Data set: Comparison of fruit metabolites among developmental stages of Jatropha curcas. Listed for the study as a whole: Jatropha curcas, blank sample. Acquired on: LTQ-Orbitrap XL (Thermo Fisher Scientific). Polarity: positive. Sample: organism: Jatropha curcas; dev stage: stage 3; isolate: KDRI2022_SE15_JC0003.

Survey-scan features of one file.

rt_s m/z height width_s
329 913.572 2.1e5 9
329 871.591 2.1e5 11
329 1030.528 2.0e5 9
329 703.667 1.8e5 9
329 744.649 1.7e5 9
329 955.552 1.7e5 9
329 786.630 1.7e5 9
329 870.592 1.6e5 9
329 828.611 1.4e5 9
329 702.668 1.2e5 9
329 1039.514 1.2e5 9
329 1114.490 1.2e5 9
329 954.554 9.6e4 8
329 1081.495 8.2e4 9
329 698.677 6.9e4 13
329 614.716 6.7e4 11
329 1073.508 6.4e4 8
329 872.093 5.0e4 8
329 1038.516 4.9e4 9
329 1284.412 4.9e4 6
329 1200.450 4.6e4 9
329 787.131 4.6e4 8
329 829.113 4.3e4 8
329 1123.476 4.2e4 8
330 294.844 3.2e5 15
330 837.597 3.0e5 9
330 210.882 1.6e5 13
330 997.533 1.3e5 11
330 912.572 1.1e5 9
330 126.921 1.1e5 15
330 122.929 1.0e5 13
330 996.535 8.4e4 8
330 830.112 5.6e4 11
330 1174.443 5.0e4 9
330 1208.437 4.5e4 6
330 206.878 4.4e4 9
330 746.150 4.2e4 9
330 1165.456 3.7e4 8
332 546.728 3.8e5 13
332 1048.500 3.6e5 9
332 753.635 3.4e5 9
332 1046.502 2.7e5 9
332 752.636 2.5e5 9
332 462.767 2.5e5 13
332 882.575 2.4e5 11
332 798.613 2.2e5 9
332 714.651 2.2e5 9
332 921.559 2.1e5 8
332 630.690 2.0e5 11
332 966.536 1.9e5 9
332 836.598 1.7e5 9
332 669.674 1.6e5 8
332 881.577 1.5e5 8
332 920.560 1.5e5 8
332 1006.520 1.5e5 8
332 1132.462 1.4e5 9
332 1005.520 1.4e5 8
332 668.674 1.3e5 9
332 965.539 1.2e5 9
332 378.805 1.2e5 13
332 1130.464 1.2e5 9
332 797.616 1.1e5 9
332 420.911 1.0e5 10
332 168.930 1.0e5 15
332 962.636 7.7e4 10
332 1089.482 7.0e4 8
332 1134.461 6.9e4 9
332 880.673 6.6e4 10
332 796.710 6.4e4 8
332 544.826 6.4e4 8
332 753.683 6.3e4 6
332 837.645 6.3e4 6
332 836.646 6.3e4 6
332 712.749 6.1e4 8
332 795.664 6.0e4 6
332 548.726 5.9e4 9
332 964.041 5.7e4 6
332 754.137 5.6e4 9
332 460.865 4.7e4 8
332 921.061 4.6e4 6
332 1046.598 4.6e4 6
332 711.702 4.4e4 6
332 837.100 4.4e4 8
332 1007.022 4.3e4 8
332 1006.022 4.1e4 6
332 1300.386 4.0e4 6
332 712.156 3.9e4 9
332 800.611 3.9e4 8
333 542.828 1.7e5 8
333 246.181 1.3e5 7
333 670.673 1.3e5 8
333 122.929 9.4e4 9
333 796.118 7.4e4 9
333 628.788 6.6e4 8
333 157.063 6.5e4 21
333 122.931 5.4e4 9
333 964.634 5.0e4 6
333 963.588 4.3e4 6
333 290.832 3.9e4 15
333 504.872 3.7e4 6
335 213.075 3.1e5 7
335 123.594 3.1e5 7
335 342.107 2.8e5 7
335 374.905 2.2e5 10
335 458.867 2.2e5 10
335 380.062 2.1e5 5
335 251.031 1.7e5 11
335 418.018 1.7e5 5
335 209.105 9.1e4 23
335 501.980 9.1e4 6
335 338.850 7.2e4 6
335 366.845 6.7e4 10
335 680.931 6.2e4 9
335 422.812 5.5e4 6
335 410.986 5.0e4 10
335 534.768 4.6e4 8
335 376.903 3.8e4 6
337 829.394 1.0e5 11
337 338.947 8.8e4 12
337 287.162 6.5e4 24
337 293.188 5.9e4 24
337 178.977 3.8e4 18
339 434.926 4.1e5 8
339 198.124 4.0e5 6
339 201.993 3.1e5 13
339 158.922 1.4e5 8
339 256.899 8.0e4 8
339 130.008 5.9e4 8
339 642.974 4.5e4 9
339 596.978 3.8e4 8
341 399.144 3.9e5 7
341 557.111 3.3e5 9
341 454.829 3.2e5 7
341 268.103 2.7e5 9
341 566.803 2.0e5 6
341 532.903 1.9e5 8
341 136.940 1.4e5 9
341 664.781 1.1e5 7
341 373.030 9.9e4 8
341 142.026 8.1e4 7
341 309.997 8.1e4 13
341 102.128 8.0e4 23
341 552.806 7.4e4 7
341 253.964 7.1e4 6
341 494.947 7.0e4 8
341 200.076 6.6e4 7
341 310.914 6.5e4 7
341 559.023 6.3e4 7
341 272.995 5.5e4 9
341 318.896 5.2e4 9
341 605.018 5.1e4 18
341 336.907 4.5e4 7
341 235.175 4.3e4 18
341 616.882 4.1e4 7
341 607.265 3.9e4 13
341 452.840 3.8e4 7
343 266.160 3.8e5 11
343 171.149 3.1e5 21
343 441.100 3.0e5 9
343 430.871 2.5e5 7
343 448.166 2.5e5 5
343 116.034 2.3e5 5
343 332.894 1.8e5 7
343 437.936 1.8e5 7
343 528.847 1.7e5 7
343 339.959 1.4e5 7
343 234.917 1.3e5 9
343 130.049 1.2e5 7
343 617.132 1.2e5 11
343 204.027 1.1e5 5
343 359.014 1.0e5 9
343 414.884 1.0e5 9
343 626.824 8.2e4 7
343 650.783 7.9e4 7
343 163.071 7.6e4 7
343 308.000 7.4e4 15
343 144.006 7.4e4 7
343 762.758 7.2e4 7
343 399.090 6.8e4 7
343 282.021 5.6e4 15
343 180.087 5.3e4 9
343 171.017 4.6e4 7
343 291.907 4.6e4 11
343 461.046 4.2e4 11
344 1101.697 4.0e5 11
344 173.021 3.6e5 11
344 243.026 3.4e5 11
344 393.001 3.2e5 9
344 498.959 2.5e5 7
344 286.113 2.0e5 7
344 198.097 2.0e5 9
344 400.982 1.9e5 7
344 210.977 1.8e5 11
344 278.063 1.6e5 7
344 188.067 1.5e5 9
344 187.126 1.4e5 17
344 294.938 1.4e5 7
344 100.988 1.3e5 13
344 490.978 1.1e5 9
344 392.915 1.1e5 11
344 335.074 8.7e4 9
344 818.413 7.4e4 15
344 665.039 7.3e4 9
344 859.404 6.6e4 7
344 175.090 6.0e4 16
344 398.994 5.3e4 7
344 199.181 5.2e4 18
344 265.112 5.0e4 11
344 158.021 3.9e4 12
344 207.005 3.7e4 9
346 216.063 2.2e5 7
346 164.055 2.0e5 9
346 563.908 1.6e5 9
346 341.030 1.3e5 12
346 652.194 1.1e5 5
346 377.024 8.0e4 9
346 235.185 5.1e4 20
346 329.999 4.7e4 7
346 527.913 4.5e4 11
346 512.948 4.1e4 7
348 306.059 4.0e5 7
348 314.108 3.7e5 7
348 172.001 3.5e5 9
348 232.022 2.6e5 7
348 549.911 2.3e5 7
348 451.934 2.0e5 7
348 465.931 1.9e5 9
348 561.013 1.9e5 5
348 117.038 1.8e5 9
348 365.059 1.6e5 5
348 700.100 1.5e5 9
348 367.955 1.4e5 7
348 135.042 1.3e5 9
348 661.886 9.6e4 7
348 486.994 9.1e4 7
348 320.038 7.6e4 7
348 534.020 6.0e4 7
348 429.936 5.3e4 9
348 156.042 4.9e4 7
348 526.039 4.7e4 7
348 305.135 4.6e4 7
348 562.974 4.5e4 7
348 364.064 4.1e4 7
350 120.066 3.5e5 5
350 131.053 2.4e5 8
350 147.069 8.8e4 8
350 147.086 6.8e4 8
350 116.032 4.4e4 12
350 800.267 4.3e4 7
350 307.934 4.1e4 7
350 258.145 4.1e4 7
351 148.074 2.7e5 8
351 280.114 1.4e5 7
351 407.106 1.3e5 7
351 380.986 1.2e5 7
351 101.071 1.0e5 8
351 244.998 9.7e4 8
351 130.047 9.1e4 17
351 291.130 6.4e4 10
353 148.061 4.0e5 5
353 147.071 1.5e5 10
353 147.082 1.1e5 7
353 323.978 9.4e4 10
353 404.140 6.7e4 8
353 551.352 5.8e4 17
353 560.183 5.3e4 10
353 327.140 5.0e4 6
353 172.072 3.9e4 17
355 163.060 4.1e5 5
355 113.000 2.8e5 5
355 490.141 2.5e5 8
355 295.024 2.3e5 8
355 127.039 1.9e5 8
355 489.193 9.6e4 6
355 187.000 8.5e4 15
355 380.096 6.0e4 8
355 428.062 5.9e4 8
355 309.058 5.8e4 6
355 464.997 4.5e4 10
356 252.108 4.4e5 6
356 414.046 2.8e5 8
356 395.059 2.5e5 6
356 300.129 2.3e5 6
356 385.020 1.9e5 8
356 223.081 1.7e5 8
356 459.111 1.7e5 6
356 247.058 1.5e5 11
356 253.092 1.5e5 8
356 374.129 1.4e5 6
356 405.010 1.3e5 10
356 225.016 1.2e5 8
356 462.182 1.2e5 8
356 206.102 1.1e5 6
356 404.026 1.1e5 6
356 455.080 1.0e5 5
356 512.023 7.7e4 5
356 399.090 6.4e4 6
356 339.092 6.2e4 8
356 294.003 6.2e4 6
356 191.066 5.5e4 6
356 270.118 5.3e4 8
356 638.214 4.8e4 8
356 608.089 4.7e4 8
356 148.083 4.0e4 11
358 132.066 3.2e5 10
358 284.134 1.5e5 10
358 446.187 1.3e5 8
358 475.088 1.3e5 6
358 170.058 5.5e4 8
358 105.068 5.0e4 7
359 441.101 2.8e5 8
359 105.104 7.1e4 10
359 541.198 6.3e4 10
361 361.134 3.8e5 13
361 275.053 1.8e5 13
361 491.180 1.2e5 17
361 901.327 5.3e4 7
363 667.230 4.1e5 22
363 685.240 4.0e5 10
363 293.063 1.3e5 13
363 179.055 1.1e5 10
363 148.064 1.1e5 12
363 149.058 6.3e4 10
365 144.066 3.4e5 14
365 176.103 1.5e5 9
365 133.050 1.4e5 12
365 240.108 1.0e5 14
365 265.092 4.1e4 19
366 109.029 3.6e5 24
366 181.071 2.6e5 44
366 115.039 2.1e5 10
366 183.087 2.0e5 17
366 455.117 8.8e4 9
366 355.124 6.5e4 12
366 434.187 5.7e4 10
366 165.076 5.2e4 26
366 244.094 4.6e4 17
366 253.128 4.1e4 23
366 546.598 3.7e4 14
368 385.171 2.7e5 21
368 166.053 1.7e5 9
368 164.092 1.2e5 10
368 219.171 7.8e4 9
368 160.061 6.8e4 7
368 205.071 6.4e4 21
368 179.129 6.1e4 17
368 829.284 5.7e4 19
368 163.054 3.8e4 28
370 366.140 3.9e5 10
370 325.093 1.5e5 12
370 540.947 1.4e5 31
370 325.085 1.2e5 12
370 325.143 1.0e5 12
370 325.158 6.2e4 12
370 458.151 4.3e4 10
370 428.177 4.0e4 15
371 525.122 3.4e5 10
371 247.081 3.1e5 12
371 241.071 1.8e5 12
371 205.107 1.8e5 28
371 193.050 1.7e5 12
371 217.071 1.7e5 12
371 221.066 1.6e5 16
371 175.108 1.5e5 10
371 423.090 1.4e5 14
371 229.071 1.3e5 12
371 687.176 1.2e5 9
371 199.060 1.1e5 10
371 472.167 1.1e5 9
371 266.124 1.1e5 12
371 811.273 1.0e5 10
371 211.060 9.4e4 10
371 165.064 8.7e4 34
371 451.145 8.4e4 10
371 235.060 8.4e4 12
371 163.064 6.4e4 7
371 1008.363 5.5e4 16
371 180.084 4.8e4 12
371 347.095 4.8e4 7
371 156.066 4.8e4 17
371 264.108 4.5e4 15
371 323.757 4.3e4 10
371 326.478 4.0e4 9
371 849.229 3.8e4 7
371 401.129 3.8e4 12
373 504.193 4.4e5 10
373 384.150 2.5e5 12
373 325.126 2.3e5 12
373 115.039 2.1e5 58
373 666.246 1.5e5 9
373 325.135 1.1e5 12
373 186.076 1.0e5 79
373 103.039 9.6e4 34
373 155.034 6.3e4 16
373 867.239 6.1e4 26
373 990.352 5.3e4 7
373 187.097 5.2e4 70
373 563.182 4.2e4 7
373 145.055 4.0e4 35
373 310.114 3.9e4 12
